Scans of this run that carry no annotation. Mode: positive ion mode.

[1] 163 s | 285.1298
strong (>30%): 285.1304
medium (5-30%): 205.0552 223.0551 199.0267 225.9908 267.9846 86.0958 282.1070 229.0690 97.0984 163.0741 210.0961 119.0798 157.0973 203.0323
weak (<5%): 269.0984

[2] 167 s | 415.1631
strong (>30%): 415.1640 263.0802 245.0721
medium (5-30%): 227.0583 149.0600 246.0718 270.9871 185.0545 209.0456 264.0833
weak (<5%): 135.1190 397.1984 413.1465 281.0464 373.9903 413.2098 386.0638 347.0323 189.1025 389.0377 225.0191 398.1604

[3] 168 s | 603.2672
strong (>30%): 415.1643
medium (5-30%): 416.1676 227.0591 245.0706 433.1802 263.0860

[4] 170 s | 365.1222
strong (>30%): 344.9421 286.2134 318.1099 330.9889 148.0579 120.0515 291.1675 360.1565 307.0850 255.0108 314.9645 318.9949 357.2378

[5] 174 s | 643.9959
strong (>30%): 347.1989 368.8822 602.0288 302.9006 295.9600 640.9957 233.0612 421.2492 537.9969 519.2818 551.0349 392.9015 517.8961 641.0315 131.0797 150.0614 199.1454 347.1022 588.9931 269.9373 476.5792 494.5250

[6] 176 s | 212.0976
strong (>30%): 149.0568 105.0293
medium (5-30%): 150.0597

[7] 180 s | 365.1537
strong (>30%): 325.8780 165.0873 239.1841 163.9814 283.2473 151.0314 278.9832 333.0736 293.1333 363.1303 329.1325 181.0479 205.1663 349.1913 193.1203 297.8307 299.2340 363.1652

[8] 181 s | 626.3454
strong (>30%): 623.0311
medium (5-30%): 624.0328 622.0306

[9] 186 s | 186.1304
strong (>30%): 163.1125 145.1026
medium (5-30%): 181.1222 186.1292 128.0930 75.0187 103.0580 121.0659 144.0329 127.0893 93.0297 140.9908 141.0904
weak (<5%): 145.9887 182.1199 174.0703 163.9408

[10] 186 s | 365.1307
strong (>30%): 365.1350
medium (5-30%): 313.1234 299.0414
weak (<5%): 300.8848 263.0808 101.0186 249.1151 262.9009 314.0972 225.0879 243.0939 312.9005 363.1778 273.9646 347.2184 289.0593 145.1034 162.9333 319.0235 201.1220 278.8380

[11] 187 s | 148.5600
strong (>30%): 105.0362 136.0313

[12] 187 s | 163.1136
strong (>30%): 160.0669 105.0271 137.0529 151.0641 129.1098 94.9891 128.0485 139.9828 131.0511 156.9927

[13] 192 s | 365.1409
strong (>30%): 343.1123 269.1128 268.0636 307.0799 321.9826 233.0249 259.0567 298.0687 163.0726 275.1541 349.0880 359.9698 307.0250 307.1423 312.0643 363.2082 219.0362 330.9743

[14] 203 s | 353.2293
strong (>30%): 353.2287
medium (5-30%): 351.2113 329.0056 351.1748 135.0546 339.0012 234.9795 317.1057
weak (<5%): 237.0090 238.0748 339.9947 331.9053 203.0184 277.0847 323.1408 255.0032 351.1418 168.0731

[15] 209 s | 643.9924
strong (>30%): 337.1024 423.0681 640.9955 331.1420 449.9125 440.5305 477.5062 554.9957 314.0821 443.1026 570.0211 604.0923 191.0321 383.1245 464.0158 466.2038 602.0894 257.2401 269.0189 399.0718 460.9750 517.9859

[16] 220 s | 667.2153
strong (>30%): 353.0974 337.1027
medium (5-30%): 354.0984 484.0036 338.1040 527.1385 353.1596 408.2106 286.0585 664.3256 306.1031 353.2110 628.2330 320.8801 501.0447 322.9700 337.0377 629.3725
weak (<5%): 388.9747 553.0624 417.9764 533.2955

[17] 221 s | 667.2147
strong (>30%): 353.0976 337.1010
medium (5-30%): 354.0969 338.1002 215.0470 466.6831 438.9961 545.0032 631.3745 525.0246 629.3441 161.1312 386.1082 318.1472 475.5264 585.5007 349.0433 371.0523 472.2102 532.0705 549.3706 581.4965

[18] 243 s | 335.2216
strong (>30%): 335.2219
medium (5-30%): 248.9856 290.1082 264.1426 113.0928 150.0602 199.9512 315.0422 319.2362 293.1038 333.2059 163.0677 267.0495 301.2411
weak (<5%): 202.0172 333.1649 266.8996 308.2706 316.2594 202.9502

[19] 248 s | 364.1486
strong (>30%): 251.1251 342.1764 242.1293 341.1918 334.1585 347.0736 359.1372 343.0938 329.0553 243.0942 301.1471 193.1163 274.9654 211.9292

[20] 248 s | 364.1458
strong (>30%): 151.0888 202.1205 334.1119 223.1189 328.1170 160.9895 345.2153 158.0108 307.1371 315.1530 207.1220 334.0867 278.0750 291.1281 341.1306 230.1140 342.1774 351.1902

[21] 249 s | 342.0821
strong (>30%): 105.0297 149.0582 283.0279 265.0135
medium (5-30%): 150.0604 238.9958 342.0836 285.0292 340.1151 163.0735 281.0301 220.9874 266.0157 284.0328 194.9707 267.0132 204.9679 257.0211
weak (<5%): 149.0289 196.9527 106.0355 156.9838

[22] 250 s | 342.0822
strong (>30%): 149.0559 105.0286 283.0264 265.0138
medium (5-30%): 238.9984 342.0774 340.1147 284.0268 150.0566 339.2511 340.2540 267.0088 163.0671 106.0346 194.9695 285.0224 220.9828 281.0325 266.0202
weak (<5%): 157.1010 152.9594 182.9463

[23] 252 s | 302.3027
strong (>30%): 271.9714 259.9205 279.9698 290.0500 164.9800 196.1395 267.0834 244.9979 245.9219 261.0479

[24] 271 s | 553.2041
strong (>30%): 553.2029
medium (5-30%): 551.3178 333.0978 551.6444 534.3591 355.2139 551.5671 193.0984 550.0228 389.3346 443.1628 549.8029 511.1452 528.0192 210.1169
weak (<5%): 486.2667 243.0283 521.0253 551.1543 369.1867 421.8740 329.6758

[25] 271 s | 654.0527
strong (>30%): 337.1029
medium (5-30%): 338.1066 654.0574 488.3663 652.3895 651.3503 405.2766 337.2310
weak (<5%): 177.1071 188.0821 651.4445 652.5416 175.0950 168.1016 314.8348 375.2186 650.3932

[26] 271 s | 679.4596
strong (>30%): 365.1369 337.1022 679.4590
medium (5-30%): 366.1338 676.4152 155.0960 509.2425 626.4055 593.6561 243.1356 219.1199 399.2305 654.3808 333.2141 665.4709 188.9338 276.1502 592.9092 639.0388 335.1528 367.1413 501.1852

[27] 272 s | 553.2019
strong (>30%): 553.2039
medium (5-30%): 551.3280 551.6522 388.3045 133.0978 351.1210 412.2641 291.9643 293.1323 159.1126 530.9572 289.1906 467.0498 541.7768 209.1117 88.0343 106.0455 263.0897
weak (<5%): 85.0929 431.1649 353.0323 192.1431

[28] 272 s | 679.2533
strong (>30%): 365.1362 337.1034
medium (5-30%): 366.1397 338.1080
weak (<5%): 367.1389

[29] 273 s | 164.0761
strong (>30%): 105.0291 164.0751
weak (<5%): 105.0070 80.0568

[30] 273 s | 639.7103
strong (>30%): 639.7063
medium (5-30%): 638.0590 188.1030 637.3738 637.7315 232.1281 89.0582 343.2249 637.7866
weak (<5%): 498.0838 627.1962 297.1582 366.0442 366.1395 632.4496 635.2128 210.1108 254.1322 258.1695 442.8478 496.3670 299.2430

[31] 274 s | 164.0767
strong (>30%): 105.0299 164.0743
medium (5-30%): 106.0325 125.0695 121.0747

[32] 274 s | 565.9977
strong (>30%): 565.9967
medium (5-30%): 564.3242 209.1149
weak (<5%): 133.0809 166.0918 177.1120 563.9978 85.1000 563.4904 407.2031 199.1257 247.2128 265.1640 562.4925 363.1751 451.2455 460.3794 165.0884 221.1327 89.0523 273.2179 167.0879

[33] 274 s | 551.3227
strong (>30%): 551.3201
medium (5-30%): 549.6463 549.3201 89.0550 451.2265
weak (<5%): 133.0835 362.1250 548.3239 166.0850 407.2045 507.9338 549.4001 471.8422 548.6229 212.1139 289.1895 452.2441 508.3763 299.1659 455.0271 165.0861 495.2643

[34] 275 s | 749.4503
strong (>30%): 749.4493
medium (5-30%): 746.9806 133.0821 747.4630
weak (<5%): 746.4351 177.1101 89.0551 221.1341 124.0811 291.2317 166.0862 738.9629 707.2820 85.0977 247.2119 419.2261 149.0946 552.3248 738.4548 199.1245 529.8191 298.1786

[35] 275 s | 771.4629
strong (>30%): 771.4615
medium (5-30%): 769.4865 768.9800 133.0834 89.0548 221.1389 365.1322 177.1112
weak (<5%): 366.1339 243.1512 768.4528 265.1631 311.7066 255.1589 117.0866 760.9673 125.0946 762.4554 166.0899 427.1084 450.7808 88.1054

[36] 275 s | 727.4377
strong (>30%): 727.4339
medium (5-30%): 725.4573 724.9556
weak (<5%): 291.2332 133.0829 247.2041 168.1085 243.1536 716.9439 175.0903 265.1781 144.0751 433.0543 177.1135 85.0967 365.1434 664.3915 724.4338 131.0661 166.0882 218.1192 287.1787

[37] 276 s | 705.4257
strong (>30%): 365.1354 705.4214
medium (5-30%): 366.1392

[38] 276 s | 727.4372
strong (>30%): 727.4344
medium (5-30%): 725.4562 724.9493
weak (<5%): 133.0809 166.0875 188.1019 725.3829 177.1095 221.1366 85.0966 724.4821 724.4116 333.2178 716.4390 175.0955 291.2335 124.0774 265.1598 563.9958 190.1185 87.0376 89.0541

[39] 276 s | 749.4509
strong (>30%): 749.4485
medium (5-30%): 746.9570 747.4750 177.1095 133.0796
weak (<5%): 221.1387 311.7116 188.1018 738.4505 199.1184 89.0529 707.2943 265.1647 255.1593 320.1825 716.9320 247.1503 247.2057 226.1202 327.1983 475.2997 686.4078

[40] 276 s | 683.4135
strong (>30%): 683.4082
medium (5-30%): 366.1371 365.1355 680.9318 133.0840 89.0536 681.4282
weak (<5%): 338.0992 680.3893 221.1347 337.1043 199.1254 367.1331 188.1020 451.2325 247.2038 165.0870 209.1120 102.0645 371.1735 85.0978 311.2254

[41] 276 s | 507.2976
strong (>30%): 507.2936
medium (5-30%): 505.2849 177.1094 133.0828 247.2116 221.1351 493.3415 191.0282 124.0764 505.3553 291.2164
weak (<5%): 89.0586 485.2731 155.0821 166.0815 338.2372 482.7710 226.1394 460.2841 241.9675 243.1528 102.0619

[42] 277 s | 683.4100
strong (>30%): 683.4078
medium (5-30%): 680.9279 681.4279 365.1370 366.1377
weak (<5%): 133.0813 337.1016 177.1043 221.1374 291.2271 680.4001 337.2012 672.4154 89.0555 367.1375 247.2057 121.0604 146.0870 210.1110 199.1218 371.1637 672.9064

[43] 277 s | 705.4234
strong (>30%): 705.4216
medium (5-30%): 365.1324 703.4565
weak (<5%): 702.9527 89.0564 133.0845 702.9326 407.2140 366.1379 702.4171 121.0604 644.0185 311.2181 177.1103 639.8881 645.3761 124.0826 663.3967 640.3954 248.2094 243.1484 319.1921

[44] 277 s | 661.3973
strong (>30%): 661.3968
medium (5-30%): 658.9144 659.4180
weak (<5%): 133.0816 365.1331 155.0950 204.1015 221.1367 650.9008 291.2321 658.3859 247.2040 289.1927 188.1021 212.1304 650.4117 127.1419 651.4026 165.0867 210.1155 89.0564 265.1541

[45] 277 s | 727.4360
strong (>30%): 727.4357
medium (5-30%): 725.4535 724.9608
weak (<5%): 265.1633 276.1742 175.0922 177.1080 291.2352 339.1580 85.0987 725.3360 654.3944 377.2460 155.0990 367.1498 133.0822 336.2583 694.9365 243.1456 351.1971 661.4385 335.2640

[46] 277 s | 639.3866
strong (>30%): 639.3821
medium (5-30%): 636.9110
weak (<5%): 637.3763 637.4014 177.1107 133.0814 636.3755 265.1616 221.1377 339.1521 121.0595 343.2272 243.1540 338.1143 175.0928 407.2086 636.8672 247.2112 291.2275 166.0905 337.1975 631.4398

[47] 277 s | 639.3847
strong (>30%): 639.3816
medium (5-30%): 636.9077
weak (<5%): 133.0823 177.1103 339.1595 243.1517 637.4123 636.3679 343.2187 247.2042 155.0951 291.2314 199.1221 124.0775 87.0393 337.1010 265.1622 338.2071 637.3657 89.0541 144.0728 309.1887

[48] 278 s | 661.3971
strong (>30%): 661.3951
medium (5-30%): 658.9133 659.4166
weak (<5%): 133.0809 89.0538 166.0885 165.0891 650.3961 87.0409 177.1112 221.1344 178.1125 265.1649 124.0971 658.3837 155.0942 210.1209 291.2302 353.2228 453.8773 346.8590 639.3257

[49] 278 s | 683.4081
strong (>30%): 683.4081
medium (5-30%): 133.0819 365.1342
weak (<5%): 232.1251 366.1379 680.9283 291.2281 672.4163 199.0903 247.2047 266.1618 124.0782 681.4330 147.0654 221.1498 243.1561 368.1440 661.3809 386.0426 645.4848 451.2227 474.7042

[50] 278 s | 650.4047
strong (>30%): 337.1024 338.1108
medium (5-30%): 647.3685 615.4059 353.1769 648.3821 291.2251 617.3657 177.1069 451.2303 648.4280 155.1003 371.2160 133.0810 210.1140 337.2029 625.3547 296.1910 626.8352 647.8649 221.1337 276.1599

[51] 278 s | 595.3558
strong (>30%): 595.3564
weak (<5%): 593.3879 592.8579 592.3534 221.1409 177.1155 127.1441 133.0770 291.2147 144.0778 271.1503 90.0590 584.8687 593.5309 281.1685 232.1240 355.7325 407.2087 113.0585 262.1157 289.2465 412.2943

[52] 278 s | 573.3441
strong (>30%): 573.3433
medium (5-30%): 571.3549
weak (<5%): 102.0623 177.1092 199.1251 133.0821 570.8548 166.0996 121.0615 127.1437 570.3290 255.1435 291.2312 571.3132 562.8426 155.0928 149.0484 531.2194 165.0905 235.1162 305.1572 311.7043

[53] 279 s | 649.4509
strong (>30%): 649.4476
medium (5-30%): 337.1004
weak (<5%): 338.1050 646.3740 647.3848 133.0813 89.0542 614.4448 515.3169 362.1881 617.8738 144.0687 439.2526 353.1906 161.0918 221.1480 355.2151 646.5448 184.0761 320.1832 617.3585 646.7922

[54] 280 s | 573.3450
strong (>30%): 573.3425
medium (5-30%): 570.3406 571.3398 571.3660 291.2353 89.0539
weak (<5%): 570.2234 177.1102 303.1381 121.0655 219.1220 301.1366 88.8873 338.1048 247.1322 247.2023 294.2545 570.8632 259.1553 423.7133 570.8326 377.2614

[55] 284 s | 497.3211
strong (>30%): 497.3205
medium (5-30%): 177.1088 495.3949 494.8120 133.0842
weak (<5%): 494.3124 89.0540 495.3079 199.1195 486.8286 155.0948 327.2026 406.2511 257.2393 107.1099 111.1133 149.0529 169.1905 131.0722 254.1355 395.7269 181.0874

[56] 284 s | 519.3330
strong (>30%): 517.3717 519.3336

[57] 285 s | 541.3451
strong (>30%): 541.3450
medium (5-30%): 133.0811
weak (<5%): 89.0551 539.4103 177.1089 538.8688 155.0970 221.1374 199.1244 486.3003 371.2269 149.1254 538.3479 539.3329 391.6544 342.7017 144.0881 113.1298 530.6268 530.8597 537.6995 399.2002

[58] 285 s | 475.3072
strong (>30%): 475.3068 473.3436
weak (<5%): 177.1116

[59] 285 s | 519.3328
strong (>30%): 517.3721 519.3335

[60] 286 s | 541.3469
strong (>30%): 541.3442
medium (5-30%): 133.0826
weak (<5%): 177.1114 525.3289 89.0520 539.8293 534.8966 530.8569 221.1408 199.1201 538.8332 515.9909 539.3556 539.4178 476.8147 531.3270 341.1919 257.2551 284.1303 233.0687 415.1980 499.5486

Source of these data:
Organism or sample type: Homo sapiens
MS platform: maXis
This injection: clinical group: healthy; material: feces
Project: DrugMetabolism
